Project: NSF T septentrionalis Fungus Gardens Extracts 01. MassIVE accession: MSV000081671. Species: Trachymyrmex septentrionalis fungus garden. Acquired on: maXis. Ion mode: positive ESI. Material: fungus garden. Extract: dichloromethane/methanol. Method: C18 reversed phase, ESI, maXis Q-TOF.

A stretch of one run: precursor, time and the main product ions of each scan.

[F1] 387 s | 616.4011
227.113;112, 228.066;133, 255.101;168, 268.192;127, 301.174;220, 301.242;118, 317.102;113, 319.068;110, 319.231;999, 320.220;404, 321.234;118, 322.055;118, 333.204;130, 337.219;133, 341.201;122, 351.087;143, 355.202;215, 402.229;115, 403.202;137, 407.185;150, 463.285;115, 493.107;150, 499.286;110, 511.231;138, 533.295;108, 556.338;122, 558.240;132, 570.376;117

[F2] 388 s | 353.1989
177.019;88, 227.958;116, 233.088;99, 241.169;100, 251.093;159, 270.104;80, 270.279;69, 301.193;59, 306.086;151, 309.024;80, 317.181;464, 318.072;128, 318.188;79, 319.170;114, 319.190;108, 331.214;106, 333.157;122, 333.321;68, 335.185;999, 336.191;194, 336.883;54, 337.187;182, 351.282;109, 353.198;171

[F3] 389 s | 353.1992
194.090;112, 225.081;171, 229.098;71, 232.017;112, 237.141;127, 256.063;107, 259.090;103, 280.263;94, 296.132;92, 297.165;65, 298.267;91, 309.190;95, 317.174;197, 332.891;82, 333.151;100, 335.154;67, 335.192;999, 336.201;130, 353.201;183

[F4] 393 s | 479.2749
177.088;108, 238.167;96, 271.142;209, 282.115;105, 293.215;104, 307.191;85, 315.122;113, 317.172;113, 318.982;104, 339.284;702, 340.282;163, 343.130;89, 353.194;99, 362.996;119, 371.214;409, 373.248;110, 375.282;108, 389.304;77, 399.192;77, 419.175;113, 421.257;178, 434.817;76, 444.342;83, 457.282;125, 460.061;116, 462.372;117, 463.099;76, 479.281;999

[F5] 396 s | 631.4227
189.163;23, 217.101;25, 217.164;35, 231.140;24, 234.162;39, 249.160;36, 261.152;39, 292.106;28, 317.178;196, 318.185;57, 323.195;29, 333.144;43, 335.188;999, 336.192;133, 337.099;53, 337.196;58, 346.345;26, 347.183;27, 353.200;801, 354.202;127, 355.201;52, 371.210;31, 396.334;32, 517.267;26, 573.250;28, 574.338;24, 595.385;26, 629.361;29

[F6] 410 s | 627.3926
202.064;120, 239.067;79, 241.133;90, 254.109;90, 255.071;79, 267.145;108, 277.217;78, 317.207;109, 318.947;75, 333.175;347, 333.208;74, 335.215;107, 335.269;70, 351.180;999, 365.138;219, 369.195;943, 370.192;107, 370.223;95, 376.954;103, 423.932;71, 433.144;69, 441.238;71, 443.190;78, 456.106;70, 467.289;74, 474.293;96, 579.474;80, 625.394;94

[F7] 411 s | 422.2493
181.087;115, 201.159;92, 212.124;122, 217.159;129, 221.056;100, 255.212;175, 269.100;178, 285.087;105, 286.227;115, 310.145;86, 321.142;118, 333.170;123, 341.112;100, 345.049;95, 349.233;95, 351.178;97, 351.197;126, 362.230;999, 362.278;139, 363.223;99, 364.059;106, 365.144;168, 366.140;107, 370.202;90, 380.232;95, 382.219;87, 406.245;123, 422.246;493

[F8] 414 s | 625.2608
260.122;394, 295.229;306, 299.172;371, 375.128;280, 413.034;270, 413.359;280, 443.348;254, 451.231;241, 483.240;306, 485.274;365, 508.244;368, 519.248;283, 521.208;257, 535.616;244, 551.228;277, 552.241;999, 553.234;882, 565.249;391, 566.243;404, 579.257;530, 580.259;257, 581.282;524, 582.272;326, 592.278;365, 607.278;267, 611.166;352, 622.425;319, 623.248;332

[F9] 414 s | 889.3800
185.088;69, 191.110;77, 201.046;63, 308.990;63, 328.217;66, 330.215;69, 386.307;62, 387.227;215, 414.350;64, 436.278;66, 439.158;70, 484.381;72, 517.230;64, 531.034;62, 593.233;79, 593.270;88, 609.264;127, 610.273;261, 637.828;73, 667.303;91, 691.476;60, 721.061;58, 770.354;78, 816.537;58, 829.363;271, 830.365;60, 834.439;74, 889.383;999

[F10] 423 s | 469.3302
189.122;142, 189.162;324, 193.053;114, 195.019;120, 199.142;116, 205.124;156, 205.173;173, 208.178;112, 217.155;119, 227.144;222, 231.176;114, 233.157;472, 236.189;119, 241.201;130, 243.167;119, 251.241;144, 254.199;184, 337.247;114, 352.160;169, 353.048;145, 380.703;133, 396.233;144, 405.311;276, 423.324;661, 424.324;276, 452.338;119, 466.292;219, 469.334;999

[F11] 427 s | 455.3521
173.132;252, 187.149;360, 189.123;264, 189.166;990, 203.186;270, 221.189;504, 224.911;357, 225.164;441, 231.138;258, 231.179;929, 233.156;408, 235.172;468, 255.216;312, 257.162;282, 258.199;261, 267.174;276, 284.146;354, 289.139;255, 303.236;474, 304.234;279, 327.228;393, 353.692;306, 381.306;591, 409.313;330, 419.342;345, 437.349;999, 438.337;708, 453.300;423

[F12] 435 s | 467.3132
195.102;152, 203.101;117, 203.130;121, 205.114;118, 215.182;129, 225.131;95, 234.153;100, 234.231;128, 235.165;93, 237.039;91, 244.175;112, 261.133;157, 271.152;136, 291.125;118, 319.151;70, 321.878;66, 339.206;101, 354.833;128, 362.798;101, 368.090;117, 371.991;83, 397.317;106, 437.222;104, 450.240;67, 450.315;67, 464.311;130, 465.295;93, 467.311;999

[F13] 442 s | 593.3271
184.087;25, 197.077;26, 218.192;30, 231.179;34, 249.060;19, 254.155;20, 265.146;27, 314.886;37, 323.208;35, 341.181;27, 358.186;27, 365.229;21, 382.276;20, 396.135;20, 399.129;25, 417.232;22, 428.326;25, 452.070;24, 472.266;22, 474.222;24, 487.000;26, 509.317;29, 517.338;20, 536.237;21, 545.444;22, 591.317;25, 591.391;36, 593.329;999

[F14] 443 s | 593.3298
187.070;29, 191.117;26, 218.195;26, 221.045;23, 251.138;23, 257.067;20, 299.086;35, 308.107;22, 317.994;25, 323.178;31, 323.253;21, 354.669;32, 359.249;22, 359.295;25, 373.257;21, 382.161;26, 387.078;24, 434.271;24, 450.236;37, 471.095;21, 484.344;21, 503.149;21, 505.282;22, 536.315;22, 564.328;33, 575.323;20, 576.836;21, 593.329;999

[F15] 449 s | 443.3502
175.072;349, 175.107;330, 197.133;277, 201.127;560, 203.179;600, 209.226;247, 210.134;247, 216.146;270, 217.194;254, 225.217;267, 227.147;303, 227.179;280, 229.153;346, 237.109;257, 237.174;287, 239.148;290, 241.191;422, 255.212;290, 268.168;270, 279.157;340, 283.231;274, 285.187;359, 301.219;297, 315.232;399, 340.317;999, 343.250;254, 406.390;270, 422.203;270

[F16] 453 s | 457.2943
177.099;45, 186.127;45, 197.087;50, 199.142;70, 204.115;53, 215.145;104, 221.128;48, 223.156;72, 233.188;63, 241.160;49, 253.129;45, 257.186;52, 281.152;67, 284.169;51, 315.713;63, 325.259;79, 327.273;58, 330.250;59, 333.173;51, 335.087;45, 340.284;77, 367.032;75, 369.196;45, 371.179;45, 389.192;56, 395.324;62, 455.343;101, 457.291;999

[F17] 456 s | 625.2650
225.166;166, 264.126;195, 337.092;147, 344.150;155, 371.348;179, 465.216;166, 487.203;244, 501.229;170, 502.241;253, 518.337;158, 529.221;144, 547.191;200, 547.240;497, 554.269;174, 558.237;171, 565.232;178, 568.259;147, 575.230;429, 589.241;665, 590.244;290, 594.230;168, 606.445;166, 607.259;999, 608.258;249, 622.037;242, 623.253;439, 623.359;165, 625.261;941

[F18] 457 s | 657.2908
203.176;108, 208.027;144, 286.207;137, 320.195;145, 352.175;112, 374.204;125, 457.324;103, 474.043;133, 512.318;109, 524.233;129, 533.115;120, 553.265;104, 553.365;104, 579.257;261, 580.221;131, 580.414;104, 589.373;108, 598.290;176, 607.262;319, 625.273;116, 626.264;192, 639.275;439, 640.279;351, 643.450;127, 646.413;109, 655.233;131, 655.398;237, 657.295;999

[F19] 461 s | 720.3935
216.137;118, 217.118;102, 230.049;95, 240.178;140, 248.171;104, 286.175;105, 304.191;95, 316.266;107, 319.149;110, 369.277;93, 412.149;96, 413.265;127, 529.089;96, 553.344;131, 590.349;94, 600.334;113, 600.366;123, 604.214;110, 607.018;93, 660.379;300, 661.369;192, 662.364;97, 663.458;93, 717.373;158, 717.455;112, 718.311;104, 718.462;143, 720.393;999

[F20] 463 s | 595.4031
257.192;44, 274.119;44, 317.180;858, 317.274;47, 318.183;334, 319.214;52, 325.382;42, 335.189;999, 336.055;50, 336.193;252, 392.127;56, 398.177;44, 465.283;52, 469.299;52, 470.421;44, 505.227;54, 523.221;54, 534.302;52, 536.247;60, 538.083;52, 546.406;45, 549.288;47, 555.336;54, 564.327;47, 575.369;45, 578.252;47, 592.441;46, 593.516;47

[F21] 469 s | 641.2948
209.113;92, 211.090;83, 235.207;78, 252.133;93, 259.124;104, 293.130;123, 330.194;90, 361.245;84, 393.276;95, 424.985;75, 442.332;91, 493.183;136, 520.525;87, 537.347;80, 551.226;117, 552.229;190, 552.269;149, 557.463;87, 562.216;110, 567.272;80, 580.222;119, 581.281;134, 585.382;80, 609.208;79, 609.279;164, 621.467;155, 639.240;91, 641.295;999

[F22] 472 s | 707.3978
182.071;66, 184.072;61, 186.081;46, 213.010;65, 217.080;58, 221.162;80, 228.051;68, 247.146;56, 264.153;51, 265.740;64, 296.157;48, 339.050;49, 347.232;48, 359.236;60, 376.307;64, 450.167;63, 457.192;68, 511.289;56, 549.418;48, 551.327;58, 579.357;71, 590.294;58, 610.474;46, 651.406;50, 704.479;86, 705.393;60, 705.450;78, 707.397;999

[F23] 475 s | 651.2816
187.118;103, 210.077;86, 217.122;90, 219.140;74, 247.131;119, 296.114;78, 301.181;94, 348.264;86, 361.234;97, 415.176;72, 419.198;98, 457.257;72, 469.279;71, 483.833;79, 517.215;101, 559.227;153, 591.368;75, 593.313;79, 595.252;74, 605.239;92, 617.415;79, 631.456;76, 633.263;90, 633.434;82, 648.416;88, 649.259;75, 649.422;200, 651.285;999

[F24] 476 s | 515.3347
189.166;96, 191.099;66, 209.131;81, 228.090;78, 229.127;104, 239.110;88, 243.100;44, 246.149;91, 253.161;84, 291.950;91, 309.206;95, 313.244;79, 317.169;58, 341.162;56, 389.333;86, 403.182;52, 413.277;51, 419.214;68, 442.799;140, 446.020;48, 456.370;104, 467.255;73, 478.337;66, 482.361;59, 491.322;77, 494.320;56, 513.313;90, 515.331;999

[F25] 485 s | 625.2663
209.131;142, 235.079;143, 370.262;140, 402.179;171, 465.226;180, 466.231;187, 467.258;176, 521.260;133, 529.217;187, 536.267;149, 538.263;251, 539.262;240, 546.240;191, 547.219;130, 549.237;173, 563.284;176, 565.243;495, 566.249;181, 582.273;147, 591.226;130, 593.244;123, 594.240;132, 605.243;507, 606.231;268, 607.244;204, 622.045;142, 623.247;999, 625.271;562

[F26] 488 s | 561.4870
175.148;148, 179.187;153, 189.164;269, 193.164;228, 194.162;125, 195.134;123, 203.179;219, 207.173;328, 219.211;215, 245.226;999, 246.226;131, 263.237;960, 264.245;113, 279.232;117, 293.240;109, 305.241;130, 307.261;250, 349.310;150, 377.336;188, 391.352;128, 392.356;161, 403.350;122, 419.378;144, 427.353;191, 445.372;137, 525.462;110, 543.471;336, 561.483;608

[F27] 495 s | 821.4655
177.088;28, 191.087;32, 200.090;24, 247.151;24, 265.189;33, 266.063;32, 277.216;26, 278.140;32, 303.214;36, 308.679;29, 341.208;25, 367.206;24, 385.361;26, 416.171;26, 443.273;35, 458.353;28, 467.161;32, 468.799;25, 547.401;24, 604.478;34, 641.532;25, 645.406;27, 761.434;30, 773.267;25, 817.478;37, 819.529;34, 819.588;38, 821.466;999

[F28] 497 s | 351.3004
205.178;105, 246.232;85, 249.224;97, 266.042;96, 295.061;83, 308.294;80, 349.267;47, 351.301;999

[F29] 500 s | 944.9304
581.247;22, 593.274;999, 594.276;402, 595.281;54, 637.309;182, 638.311;46, 639.306;23, 659.288;740, 660.289;229, 661.282;45, 677.291;25

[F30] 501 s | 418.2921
183.066;87, 191.096;65, 262.043;113, 280.138;114, 306.168;312, 307.167;62, 317.315;70, 333.214;107, 341.255;115, 362.227;79, 416.233;53, 416.264;43, 416.426;106, 418.296;999

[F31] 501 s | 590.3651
185.131;47, 217.207;27, 418.214;30, 419.220;22, 445.194;42, 447.222;33, 460.234;59, 461.230;59, 462.249;36, 473.218;23, 474.241;21, 474.312;24, 492.253;40, 505.224;64, 515.241;28, 519.252;28, 520.249;27, 530.343;58, 531.361;68, 533.255;999, 534.259;208, 561.255;44, 562.271;28, 564.243;47, 565.270;41, 571.400;24, 575.278;41, 590.367;111

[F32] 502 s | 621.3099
211.059;96, 308.226;99, 321.136;130, 418.295;90, 433.150;163, 469.178;96, 474.210;98, 475.210;98, 531.235;123, 533.253;113, 534.267;107, 540.002;198, 545.251;149, 549.256;112, 559.241;163, 560.326;109, 561.246;999, 562.253;167, 563.260;197, 563.361;126, 564.268;128, 565.241;160, 566.253;105, 589.247;162, 591.264;271, 592.257;110, 593.282;290, 594.276;156

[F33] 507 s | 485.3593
195.070;82, 195.084;107, 201.133;134, 238.164;127, 243.171;106, 244.185;111, 247.141;124, 273.258;113, 297.248;111, 299.178;79, 301.178;90, 323.163;81, 369.319;96, 381.274;115, 389.335;94, 411.316;81, 412.309;102, 414.306;94, 425.373;107, 439.326;123, 465.342;84, 467.318;101, 468.275;92, 469.337;115, 477.877;106, 483.277;139, 483.378;308, 485.363;999

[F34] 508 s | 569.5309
201.159;79, 234.198;83, 253.216;61, 273.084;97, 280.161;88, 281.135;202, 313.205;345, 314.209;121, 314.296;123, 317.262;80, 330.098;69, 331.213;208, 332.305;62, 354.351;100, 368.350;185, 395.280;79, 449.365;70, 473.362;79, 502.386;77, 507.352;59, 531.318;56, 533.348;68, 537.205;75, 538.306;109, 541.380;80, 543.890;66, 567.373;88, 569.531;999

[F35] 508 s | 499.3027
190.141;35, 217.194;16, 234.118;28, 259.236;15, 274.254;27, 299.177;18, 313.217;17, 319.080;17, 330.198;18, 335.219;319, 336.217;26, 353.299;17, 359.225;18, 362.178;17, 395.269;18, 399.322;16, 423.325;26, 424.329;20, 436.363;28, 440.306;16, 441.342;35, 447.378;37, 467.319;21, 479.323;24, 483.352;23, 484.348;38, 497.355;28, 499.302;999

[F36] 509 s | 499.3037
172.190;51, 180.118;54, 181.035;80, 188.106;47, 193.094;47, 202.135;49, 209.121;51, 210.122;51, 216.093;62, 231.171;100, 234.144;76, 254.207;89, 255.217;62, 274.144;44, 274.233;65, 291.183;64, 335.220;122, 340.259;48, 367.303;65, 369.117;46, 418.358;46, 423.322;131, 455.349;48, 465.304;52, 483.348;276, 484.345;80, 497.348;90, 499.305;999

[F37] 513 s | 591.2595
179.108;19, 192.976;20, 217.122;19, 291.196;21, 309.276;24, 321.122;17, 332.195;20, 340.201;25, 349.284;21, 369.216;17, 460.251;29, 463.227;18, 473.239;18, 478.237;19, 487.255;71, 488.250;17, 531.236;262, 532.242;119, 533.251;194, 534.257;55, 559.386;18, 565.278;35, 571.431;23, 573.321;20, 589.235;19, 589.355;18, 589.410;38, 591.259;999

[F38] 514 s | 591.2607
184.075;26, 187.153;24, 190.170;24, 231.093;24, 242.113;26, 251.132;28, 260.124;25, 271.298;31, 281.137;36, 295.173;37, 301.224;26, 320.161;32, 380.207;28, 380.788;35, 465.319;28, 488.259;39, 519.241;26, 531.241;200, 532.246;62, 533.248;175, 534.258;72, 535.268;53, 547.262;32, 563.240;25, 573.477;40, 589.424;33, 589.487;24, 591.257;999

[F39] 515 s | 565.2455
195.178;30, 247.253;30, 277.230;30, 290.215;34, 309.284;68, 338.158;36, 366.162;35, 424.223;73, 452.220;162, 453.230;43, 454.231;36, 460.221;46, 461.232;32, 462.247;68, 477.274;47, 478.232;35, 487.204;36, 489.238;34, 493.257;85, 494.271;51, 503.244;250, 504.254;107, 505.243;61, 506.219;44, 521.254;304, 522.260;110, 537.244;124, 565.242;999

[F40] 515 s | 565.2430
216.184;27, 271.187;27, 281.186;31, 309.281;26, 312.277;28, 411.265;26, 420.238;46, 449.281;29, 452.229;44, 453.231;29, 465.228;32, 475.245;50, 476.246;28, 477.266;38, 478.279;44, 492.215;81, 498.254;32, 503.243;382, 503.320;30, 504.247;190, 505.217;53, 506.224;34, 506.304;37, 506.346;30, 521.256;304, 522.262;93, 537.246;137, 565.246;999

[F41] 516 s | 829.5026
184.084;192, 186.077;203, 335.257;229, 416.165;175, 502.208;277, 519.295;668, 535.239;198, 578.306;298, 591.308;445, 619.336;171, 633.359;171, 647.384;237, 648.390;255, 662.398;285, 702.433;331, 731.440;179, 734.434;188, 735.422;203, 742.463;194, 743.423;287, 744.436;221, 783.469;217, 811.498;999, 812.497;296, 825.954;192, 826.537;182, 827.967;194, 829.504;684

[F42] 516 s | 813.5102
184.074;67, 184.170;24, 194.151;39, 200.087;25, 203.188;35, 251.117;28, 275.259;30, 278.228;30, 333.241;32, 352.258;27, 353.146;27, 378.200;25, 407.281;46, 429.371;34, 437.225;28, 445.276;29, 459.276;31, 519.294;132, 535.292;91, 630.511;26, 641.420;29, 647.476;24, 665.184;26, 753.466;27, 810.540;33, 811.466;51, 811.553;38, 813.513;999

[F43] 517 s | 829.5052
429.174;286, 519.292;589, 520.296;252, 578.313;236, 579.314;318, 591.321;344, 592.315;233, 647.375;522, 648.389;237, 661.396;855, 662.400;373, 691.403;254, 701.426;602, 702.434;871, 703.427;208, 734.418;205, 734.452;247, 735.416;203, 741.459;325, 742.451;412, 743.430;433, 744.445;243, 759.475;276, 783.460;463, 784.474;470, 811.492;846, 812.496;430, 829.505;999

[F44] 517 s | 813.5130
189.131;17, 191.174;16, 218.099;24, 245.080;14, 273.192;15, 288.171;19, 288.209;20, 335.255;35, 336.265;15, 352.126;13, 358.262;14, 412.366;15, 483.300;15, 519.290;100, 520.295;20, 521.291;15, 535.291;60, 559.265;20, 632.408;19, 643.376;15, 651.457;25, 651.491;19, 667.701;13, 776.647;16, 795.647;19, 810.568;17, 811.584;14, 813.512;999

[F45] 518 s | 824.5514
175.070;220, 187.153;144, 259.176;150, 259.208;343, 260.201;163, 261.222;229, 277.215;206, 315.099;140, 327.273;161, 333.236;535, 334.244;185, 335.256;999, 336.152;149, 336.262;349, 337.272;364, 357.131;191, 427.319;155, 428.196;148, 529.384;174, 530.386;173, 569.423;206, 611.474;233, 701.415;224, 703.412;365, 743.425;287, 766.556;295, 783.474;204, 811.487;162

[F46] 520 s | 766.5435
184.070;82, 185.145;37, 200.085;60, 229.204;31, 249.185;34, 275.199;39, 318.143;30, 327.270;30, 335.211;47, 350.232;31, 397.250;38, 430.379;38, 439.304;29, 442.373;36, 475.282;29, 482.363;29, 524.385;39, 527.360;34, 536.379;29, 567.371;31, 598.502;36, 624.434;29, 632.582;31, 706.448;32, 711.456;30, 764.451;43, 764.506;33, 766.542;999

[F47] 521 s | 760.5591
174.095;160, 184.074;999, 187.147;175, 257.226;570, 272.254;345, 273.265;188, 274.220;198, 274.257;312, 275.236;269, 290.244;703, 291.227;180, 292.259;362, 308.254;579, 317.247;157, 326.264;188, 350.288;216, 352.282;166, 389.339;190, 411.365;158, 429.372;397, 436.339;295, 504.492;161, 527.484;149, 528.475;187, 546.489;213, 575.498;388, 598.504;158, 599.503;143

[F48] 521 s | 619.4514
188.143;399, 191.102;479, 209.155;399, 215.182;565, 217.157;585, 217.181;358, 233.116;429, 269.149;449, 307.158;393, 325.220;595, 345.248;363, 353.194;439, 367.246;414, 393.289;525, 397.360;358, 421.350;389, 428.359;494, 450.159;409, 451.274;363, 504.406;489, 529.210;439, 557.395;621, 561.242;984, 577.466;353, 585.480;363, 598.445;520, 613.970;399, 617.405;999

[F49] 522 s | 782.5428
184.073;999, 185.042;67, 185.073;149, 201.039;322, 203.054;255, 207.067;50, 243.243;50, 312.121;108, 313.121;71, 320.257;222, 390.296;207, 391.313;59, 404.316;116, 420.310;238, 460.190;53, 554.332;221, 555.335;93, 582.362;165, 583.383;146, 597.491;75, 600.369;56, 612.380;132, 764.527;125, 765.560;87, 766.555;73, 779.450;58, 780.635;53, 782.537;403

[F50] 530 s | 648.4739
218.083;160, 233.175;138, 253.030;132, 259.202;132, 285.037;125, 291.214;138, 309.223;263, 329.132;140, 329.219;141, 337.301;134, 359.250;171, 365.375;125, 391.331;187, 417.238;145, 453.304;154, 475.358;151, 501.374;196, 512.404;136, 549.492;127, 589.338;134, 589.371;152, 595.292;132, 608.518;165, 628.099;169, 635.290;178, 645.414;136, 646.426;999, 646.524;134

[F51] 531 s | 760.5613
184.072;999, 193.191;84, 236.096;71, 245.225;164, 247.227;87, 257.226;297, 272.258;218, 273.261;77, 274.254;585, 275.242;307, 290.247;69, 292.263;323, 314.272;113, 336.294;205, 348.285;75, 354.303;77, 528.486;285, 529.476;195, 530.484;160, 531.497;98, 546.492;212, 547.492;171, 562.484;73, 575.500;308, 576.507;216, 577.531;105, 703.419;73, 757.552;143
